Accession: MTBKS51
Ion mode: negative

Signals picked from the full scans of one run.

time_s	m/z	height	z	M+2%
146	223.066	4.1e0	-	-
146	604.108	8.1e0	-	-
147	395.019	2.0e1	-	-
147	183.017	1.5e1	-	-
147	565.049	1.1e1	-	-
148	357.004	2.1e1	-	-
148	508.101	1.6e1	-	-
148	161.046	1.9e1	-	-
149	537.142	3.0e0	-	-
149	115.925	3.6e0	-	-
150	132.870	6.3e0	-	-
151	467.136	8.1e0	-	-
152	102.952	1.7e1	-	-
152	103.924	9.8e0	-	-
153	613.154	5.1e0	-	-
154	664.070	5.1e0	-	-
154	624.022	3.1e1	-	-
154	103.054	1.5e1	-	-
155	480.041	3.7e1	-	-
155	495.022	1.6e1	-	-
155	500.965	1.1e1	-	-
155	152.897	1.3e1	-	-
155	205.068	7.1e0	-	-
156	461.026	2.0e1	-	-
156	145.934	8.1e0	-	-
156	517.897	3.0e0	-	-
156	196.889	3.0e0	-	-
157	431.117	3.1e1	-	-
157	358.024	3.3e1	-	-
158	156.064	1.6e1	-	-
158	470.005	4.1e0	-	-
158	463.046	2.8e1	-	-
158	206.969	1.5e1	-	-
158	190.935	7.1e0	-	-
158	118.992	5.1e0	-	-
159	114.058	2.6e1	-	-
159	146.939	9.0e0	-	-
159	561.106	3.0e0	-	-
159	100.926	2.0e0	-	-
159	611.133	1.6e1	-	-
